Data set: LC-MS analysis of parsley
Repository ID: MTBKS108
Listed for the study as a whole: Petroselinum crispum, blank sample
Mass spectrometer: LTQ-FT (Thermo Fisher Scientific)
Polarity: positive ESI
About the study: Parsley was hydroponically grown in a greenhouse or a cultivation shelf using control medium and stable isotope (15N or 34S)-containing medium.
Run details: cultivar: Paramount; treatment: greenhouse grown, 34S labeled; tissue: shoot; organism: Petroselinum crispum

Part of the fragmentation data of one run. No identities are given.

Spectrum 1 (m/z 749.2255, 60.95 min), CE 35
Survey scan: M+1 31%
<mzs>730.3647 663.3193 615.2831 519.1871 501.1215 475.1180 433.1210 271.1114</mzs>
<intensities>2 5 4 58 6 3 6 100</intensities>

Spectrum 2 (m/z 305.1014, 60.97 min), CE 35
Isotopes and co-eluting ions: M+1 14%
<mzs>203.0140</mzs>
<intensities>100</intensities>

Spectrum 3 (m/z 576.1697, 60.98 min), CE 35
<mzs>560.4553 559.3546 558.2416 557.2506 545.4098 534.8026 495.2358 494.3995 486.2972 485.1998 430.8635 421.8825 395.1072 359.0215</mzs>
<intensities>4 4 8 8 4 3 100 60 5 3 5 3 34 5</intensities>

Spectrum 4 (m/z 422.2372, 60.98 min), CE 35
<mzs>404.8709 404.2262 387.1215 386.2555 248.8916 231.0076 127.1329</mzs>
<intensities>3 5 19 12 100 17 3</intensities>

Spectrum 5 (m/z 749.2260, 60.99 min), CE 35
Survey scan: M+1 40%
<mzs>731.4054 730.6692 705.0485 663.1423 519.1776 501.0847 475.0378 433.0746 271.0181</mzs>
<intensities>3 4 3 4 68 6 3 9 100</intensities>

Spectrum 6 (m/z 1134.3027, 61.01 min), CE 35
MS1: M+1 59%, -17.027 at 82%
<mzs>992.8025 953.0421 943.4230 865.5394 713.9398 650.0883 488.4499 465.2677</mzs>
<intensities>33 31 38 100 24 34 31 38</intensities>

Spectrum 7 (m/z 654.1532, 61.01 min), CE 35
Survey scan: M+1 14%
<mzs>636.2493 635.0527 568.1357 522.2040 520.3475 368.1318 367.0667 330.0251 329.1630 288.1091 287.0773 272.1110 206.0048 205.0443</mzs>
<intensities>36 13 12 31 13 76 32 15 21 58 47 25 37 100</intensities>

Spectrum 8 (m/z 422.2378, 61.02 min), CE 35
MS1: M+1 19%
<mzs>404.8699 403.9490 394.9607 386.8232 386.0485 369.0600 363.9624 266.1936 249.0138 231.0802</mzs>
<intensities>4 8 3 28 7 3 4 2 100 16</intensities>

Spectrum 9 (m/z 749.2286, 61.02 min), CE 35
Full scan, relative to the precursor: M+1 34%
<mzs>731.0977 663.1114 615.4090 519.1256 501.2800 475.0387 433.0565 271.0525</mzs>
<intensities>4 5 2 57 6 4 6 100</intensities>

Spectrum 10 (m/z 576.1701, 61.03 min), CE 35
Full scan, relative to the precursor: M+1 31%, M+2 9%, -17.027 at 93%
<mzs>557.8156 550.4438 541.0262 539.4421 532.2086 523.3262 521.9550 495.3518 494.4955 443.3206 432.4408 431.4905 407.3709 394.9943</mzs>
<intensities>14 5 8 4 7 3 8 53 100 4 6 4 4 41</intensities>

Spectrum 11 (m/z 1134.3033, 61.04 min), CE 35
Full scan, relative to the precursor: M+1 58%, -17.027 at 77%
<mzs>1115.5217 971.2930 934.2941 848.4323 649.2316 631.1785 431.1791</mzs>
<intensities>26 100 42 50 28 38 60</intensities>

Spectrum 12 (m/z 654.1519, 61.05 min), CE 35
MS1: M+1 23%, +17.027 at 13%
<mzs>636.1196 522.3087 521.5242 396.2299 368.0410 366.9171 330.1154 328.9911 288.0418 287.1699 272.0707 271.0960 206.1507 205.0964</mzs>
<intensities>15 14 23 14 96 57 18 23 66 61 19 35 56 100</intensities>

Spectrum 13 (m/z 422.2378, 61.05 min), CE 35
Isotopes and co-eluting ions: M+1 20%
<mzs>404.2248 386.7834 385.9800 248.8652 231.0707 127.0985</mzs>
<intensities>7 20 3 100 13 2</intensities>

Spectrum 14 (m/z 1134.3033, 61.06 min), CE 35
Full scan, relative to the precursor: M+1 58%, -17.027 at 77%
<mzs>1117.5896 1091.4740 1059.8430 989.6925 973.1079 958.5034 792.8293 577.1047</mzs>
<intensities>96 55 78 29 100 32 71 25</intensities>

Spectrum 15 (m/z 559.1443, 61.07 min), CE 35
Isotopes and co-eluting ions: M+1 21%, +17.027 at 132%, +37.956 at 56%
<mzs>541.3564 540.3201 523.0276 515.1154 478.4296 476.8404 473.1299 470.5073 467.7319 455.1163 442.7157 396.3557 395.1218 311.1053</mzs>
<intensities>100 49 37 21 58 31 32 23 20 22 33 21 54 44</intensities>

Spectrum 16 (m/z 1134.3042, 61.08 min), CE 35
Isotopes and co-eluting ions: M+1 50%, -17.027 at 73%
<mzs>1115.2927 1073.6714 999.5168 825.6042 634.4803 632.1157 600.0657 432.4113</mzs>
<intensities>78 29 21 42 100 71 22 48</intensities>

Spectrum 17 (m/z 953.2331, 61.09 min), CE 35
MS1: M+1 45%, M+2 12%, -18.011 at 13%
<mzs>934.9121 915.3996 791.0712 788.9315 705.4059 687.4019 613.0877 584.7980 541.0626 477.1742 459.1546 395.2428 377.0387 355.2383</mzs>
<intensities>20 38 33 56 38 26 36 31 23 44 22 100 35 16</intensities>

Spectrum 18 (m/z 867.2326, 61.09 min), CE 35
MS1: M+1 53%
<mzs>849.3104 834.8904 831.4150 810.2591 793.5881 779.8377 733.1629 691.3903 659.1800 651.6260 648.5809 627.4370 464.2040 271.1292</mzs>
<intensities>100 31 18 30 55 27 36 44 31 22 65 18 50 26</intensities>

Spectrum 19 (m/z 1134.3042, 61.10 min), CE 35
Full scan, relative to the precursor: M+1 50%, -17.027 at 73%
<mzs>1090.7861 954.2233 862.7295 825.3765 707.6637 668.0406</mzs>
<intensities>100 64 76 47 44 59</intensities>

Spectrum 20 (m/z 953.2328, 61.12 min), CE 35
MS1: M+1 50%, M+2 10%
<mzs>935.2303 909.3875 893.5533 888.5237 809.2502 789.2519 785.3786 770.8229 658.7822 607.2700 540.9593 395.0113 362.9020 331.2190</mzs>
<intensities>29 25 17 16 24 32 15 19 36 35 20 100 31 16</intensities>

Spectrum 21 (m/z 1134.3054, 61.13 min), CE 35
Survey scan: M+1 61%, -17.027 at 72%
<mzs>1061.4246 936.6414 935.2905 809.5175 633.3707 631.2283 616.0697 583.6420</mzs>
<intensities>36 37 100 36 26 60 70 75</intensities>

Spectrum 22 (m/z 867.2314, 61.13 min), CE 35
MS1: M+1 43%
<mzs>849.7062 848.8457 835.8970 820.8253 792.8489 769.3470 768.5428 705.4462 700.0770 687.8815 650.3934 630.0367 596.3463 419.1897</mzs>
<intensities>58 90 100 71 44 49 44 63 72 63 67 56 58 64</intensities>

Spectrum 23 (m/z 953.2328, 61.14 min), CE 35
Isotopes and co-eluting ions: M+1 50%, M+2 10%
<mzs>942.2686 917.8325 910.4760 868.4413 851.9544 850.6083 792.4051 789.0366 733.5652 614.0977 574.0836 496.1406 378.3161 293.8856</mzs>
<intensities>41 75 33 55 38 78 80 26 100 26 59 28 39 37</intensities>

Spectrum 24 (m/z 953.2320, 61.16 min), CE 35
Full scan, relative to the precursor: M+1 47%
<mzs>908.5036 889.1329 867.0668 852.4755 691.2327 687.0897 643.0748 490.9625 423.1412 409.2342 395.0894 334.7288 316.6681 293.2921</mzs>
<intensities>17 9 20 18 9 13 14 17 9 10 100 17 20 11</intensities>

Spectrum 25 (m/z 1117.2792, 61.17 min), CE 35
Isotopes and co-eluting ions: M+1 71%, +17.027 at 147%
<mzs>1037.3256 1019.0735 903.4387 867.9436 807.5695 746.5524 705.4208 687.4374 649.0584 634.7034 617.4296 592.9107 532.8252 526.8157</mzs>
<intensities>21 34 19 18 20 19 97 72 42 21 100 49 25 18</intensities>

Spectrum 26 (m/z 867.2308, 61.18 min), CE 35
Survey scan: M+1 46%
<mzs>842.0112 831.4094 823.4764 822.6429 779.3926 751.1475 714.4598 705.0432 704.1511 695.5661 331.3140 318.0972 314.3547 278.9665</mzs>
<intensities>39 84 45 43 31 34 48 100 36 34 48 43 31 58</intensities>

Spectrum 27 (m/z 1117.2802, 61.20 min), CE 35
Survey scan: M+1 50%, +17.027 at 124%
<mzs>1056.2360 1034.5824 1019.9934 1018.9834 988.3317 929.2549 707.4001 706.1395 705.1719 695.7914 641.3596 634.1730 592.1578 569.3363</mzs>
<intensities>78 29 30 100 36 19 28 43 58 41 55 24 83 20</intensities>

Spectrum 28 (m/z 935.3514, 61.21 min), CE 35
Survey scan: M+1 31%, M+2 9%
<mzs>917.2605 899.0850 711.2609 687.3801 669.3925 519.1575 475.0742 433.0976 313.0972 271.1575</mzs>
<intensities>14 2 2 4 7 100 2 4 2 40</intensities>

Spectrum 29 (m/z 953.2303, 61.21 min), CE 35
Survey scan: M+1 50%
<mzs>936.4088 885.4576 847.8500 789.9441 760.3113 706.6233 668.3632 645.1189 550.9855 538.8196 434.1342 396.4356 395.7002 329.0911</mzs>
<intensities>78 83 48 45 23 34 31 46 42 23 38 62 100 25</intensities>

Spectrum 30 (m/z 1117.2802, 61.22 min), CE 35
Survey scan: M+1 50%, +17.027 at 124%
<mzs>1082.8009 537.5106</mzs>
<intensities>92 100</intensities>

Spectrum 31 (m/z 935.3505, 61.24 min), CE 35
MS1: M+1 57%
<mzs>917.4243 916.8051 899.3231 687.3561 669.2906 519.0576 433.1162 313.0584 271.1353</mzs>
<intensities>13 5 3 9 5 100 8 2 43</intensities>

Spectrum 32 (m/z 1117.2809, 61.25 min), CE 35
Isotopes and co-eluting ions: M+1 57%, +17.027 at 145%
<mzs>1055.3878 1036.7628 1018.9658 887.3395 860.2351 856.2889 716.7830 705.7832 705.0251 648.8693 639.7373 616.9045 599.5123 595.5347</mzs>
<intensities>51 57 90 23 70 22 23 39 58 80 100 25 36 26</intensities>

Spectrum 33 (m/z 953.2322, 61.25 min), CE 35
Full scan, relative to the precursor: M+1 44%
<mzs>936.2707 908.0414 850.6691 794.7424 789.4019 733.5161 692.4902 643.2428 571.7263 546.2050 396.1982 377.2466</mzs>
<intensities>50 100 47 29 62 50 50 44 68 32 41 62</intensities>

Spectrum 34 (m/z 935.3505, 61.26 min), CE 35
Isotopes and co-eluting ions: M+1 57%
<mzs>918.2094 900.0316 688.3127 670.5316 669.7184 630.5313 520.1974 519.0360 500.9767 476.2662 434.1137 433.0920 272.1099 271.1701</mzs>
<intensities>32 4 8 5 7 3 100 78 6 6 3 9 23 49</intensities>

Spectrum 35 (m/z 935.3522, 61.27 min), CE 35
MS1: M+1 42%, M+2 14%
<mzs>917.3619 899.2689 849.3685 687.3592 669.3532 519.1169 475.1945 433.0972 271.0656</mzs>
<intensities>18 3 2 8 6 100 3 3 41</intensities>

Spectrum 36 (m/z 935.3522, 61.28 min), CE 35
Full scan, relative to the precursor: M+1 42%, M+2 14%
<mzs>918.2723 688.4191 670.3076 652.3804 651.4684 561.0205 520.0743 519.0585 501.3826 476.0414 434.0135 433.0125 272.2181 271.0497</mzs>
<intensities>45 11 8 4 5 3 100 80 3 3 6 6 30 63</intensities>

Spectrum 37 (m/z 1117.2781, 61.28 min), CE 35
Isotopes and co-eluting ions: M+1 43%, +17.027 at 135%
<mzs>988.4254 956.2812 954.2329 856.5511 850.7964 587.1294 446.8582</mzs>
<intensities>86 79 60 32 82 100 50</intensities>

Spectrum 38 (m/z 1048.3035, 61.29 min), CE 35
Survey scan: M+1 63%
<mzs>1030.3638 1029.6606 1029.0355 987.0968 963.6748 942.0162 919.3284 901.7377 885.7170 885.0157 739.6313 722.9247 702.2115 653.4232</mzs>
<intensities>22 100 44 10 45 41 23 17 11 11 23 28 10 11</intensities>

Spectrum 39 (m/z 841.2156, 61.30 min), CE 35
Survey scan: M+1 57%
<mzs>593.3434 575.1892 519.1116 474.9932 433.2482 271.0601</mzs>
<intensities>18 2 100 5 5 48</intensities>

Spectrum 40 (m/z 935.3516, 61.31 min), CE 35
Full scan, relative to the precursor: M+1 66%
<mzs>918.2717 883.2709 688.3489 687.1560 670.1466 630.2213 520.1656 519.1694 475.8892 434.0291 379.3854 313.0921 272.0365 271.0421</mzs>
<intensities>43 3 13 3 14 3 88 100 6 10 5 5 38 67</intensities>

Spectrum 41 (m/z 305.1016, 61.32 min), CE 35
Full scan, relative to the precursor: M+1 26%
<mzs>203.0193</mzs>
<intensities>100</intensities>

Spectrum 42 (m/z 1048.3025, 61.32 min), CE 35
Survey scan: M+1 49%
<mzs>1030.2831 1029.3789 1021.3588 1015.3350 936.7156 900.9340 884.0446 850.2323 795.1039 688.5941 529.2531 506.3356 395.1507</mzs>
<intensities>42 100 14 8 24 20 13 20 14 15 15 14 20</intensities>

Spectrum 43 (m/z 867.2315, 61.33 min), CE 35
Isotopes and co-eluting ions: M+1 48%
<mzs>832.3681 821.3214 778.6841 767.2102 738.0734 736.3918 733.0165 721.4579 713.7089 667.1383 610.4868 575.4035 497.5285 482.0738</mzs>
<intensities>36 30 25 24 28 22 45 100 34 23 24 42 50 50</intensities>

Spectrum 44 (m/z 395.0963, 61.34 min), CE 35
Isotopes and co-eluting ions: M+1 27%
<mzs>377.2670 376.2522 359.1786 349.2124 337.1363 335.3867 291.1410 272.9953 255.0635 231.0037 187.0715 165.0726 147.0020 118.9667</mzs>
<intensities>31 14 3 4 2 2 8 4 3 18 2 4 100 4</intensities>

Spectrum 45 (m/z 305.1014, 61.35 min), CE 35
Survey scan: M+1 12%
<mzs>202.9856</mzs>
<intensities>100</intensities>

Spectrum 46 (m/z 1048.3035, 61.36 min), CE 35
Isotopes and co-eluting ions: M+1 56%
<mzs>1030.7805 1029.6748 1012.2798 962.8384 947.9784 927.4022 885.4939 868.2518 850.2753 848.8416 810.5900 756.3752 739.5491 686.1495</mzs>
<intensities>28 100 31 13 15 16 100 56 15 19 15 11 22 12</intensities>

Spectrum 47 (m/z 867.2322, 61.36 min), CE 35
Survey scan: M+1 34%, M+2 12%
<mzs>849.9448 849.1578 821.4434 819.1025 776.2415 770.5540 762.0714 706.4052 705.4643 687.8666 666.5266 628.2751 520.2856 396.2736</mzs>
<intensities>100 66 71 22 70 37 57 39 31 19 31 19 28 37</intensities>

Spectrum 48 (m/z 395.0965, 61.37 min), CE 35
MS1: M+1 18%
<mzs>377.2379 364.0152 349.3920 291.0548 273.1626 255.1230 231.0465 213.0035 165.0440 146.9322 126.9998 119.0215</mzs>
<intensities>20 2 3 8 5 3 31 2 4 100 4 4</intensities>

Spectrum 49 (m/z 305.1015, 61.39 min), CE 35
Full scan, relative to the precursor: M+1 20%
<mzs>203.0237</mzs>
<intensities>100</intensities>

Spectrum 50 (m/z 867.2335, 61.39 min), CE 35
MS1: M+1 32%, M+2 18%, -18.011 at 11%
<mzs>850.2446 838.2391 808.3570 806.3787 805.2949 776.1727 721.5069 704.9016 696.8990 656.2906 643.7134 611.9476 509.1951 437.4557</mzs>
<intensities>100 24 44 35 12 8 25 9 36 16 30 17 14 23</intensities>

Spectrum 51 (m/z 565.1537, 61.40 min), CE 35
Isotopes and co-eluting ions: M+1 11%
<mzs>547.3808 433.1531 403.1904 271.1090</mzs>
<intensities>3 34 2 100</intensities>

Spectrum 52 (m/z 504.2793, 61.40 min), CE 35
<mzs>486.0982 476.0609 469.0332 467.5633 461.0531 458.3528 455.8909 451.3225 444.4440 431.9953 423.2214 363.4160 337.9639 305.7117</mzs>
<intensities>100 10 32 10 12 13 12 15 20 9 13 13 11 17</intensities>

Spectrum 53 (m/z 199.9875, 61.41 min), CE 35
<mzs>183.0587 182.1376 181.1932 164.1514 158.8191 154.0118 126.1698 84.0823</mzs>
<intensities>4 14 4 2 100 3 2 2</intensities>

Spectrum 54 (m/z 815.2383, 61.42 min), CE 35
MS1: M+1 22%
<mzs>797.2055 724.7832 651.1651 519.1301 270.9217</mzs>
<intensities>15 3 100 9 3</intensities>

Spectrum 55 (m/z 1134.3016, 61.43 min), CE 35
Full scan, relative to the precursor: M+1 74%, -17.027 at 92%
<mzs>1117.3870 1089.0370 1052.5083 985.4414 973.2458 972.4653 971.2848 955.7219 909.2366 786.9846 708.2266 545.0542</mzs>
<intensities>23 14 41 100 17 17 66 18 18 35 18 27</intensities>

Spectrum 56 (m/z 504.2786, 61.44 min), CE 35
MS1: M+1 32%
<mzs>482.9907 470.3215 468.8523 459.0973 458.2182 444.8037 437.4437 436.7642 413.9222 372.1555 323.3235 310.2876 309.3180 203.0701</mzs>
<intensities>27 35 55 100 71 78 46 39 70 41 32 31 29 31</intensities>

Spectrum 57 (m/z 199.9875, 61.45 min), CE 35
<mzs>183.0636 181.9536 171.7995 158.8882 83.9952</mzs>
<intensities>3 11 2 100 2</intensities>

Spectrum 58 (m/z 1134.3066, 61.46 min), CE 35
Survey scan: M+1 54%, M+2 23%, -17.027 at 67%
<mzs>1116.7354 1080.3538 1020.5255 953.5955 855.5458 846.2998 839.4100 695.3054</mzs>
<intensities>62 100 49 49 99 56 50 34</intensities>

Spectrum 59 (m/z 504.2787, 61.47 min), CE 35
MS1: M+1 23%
<mzs>494.5376 486.9549 486.1492 475.8651 469.2541 458.5149 451.1414 444.1429 441.1030 415.7924 415.1446 396.1513 394.9959 362.2879</mzs>
<intensities>11 20 100 12 28 26 11 12 15 15 26 14 18 25</intensities>

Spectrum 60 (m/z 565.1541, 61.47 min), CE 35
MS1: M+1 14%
<mzs>547.3135 546.3370 529.0347 433.0933 403.0837 271.0697</mzs>
<intensities>5 3 2 42 4 100</intensities>
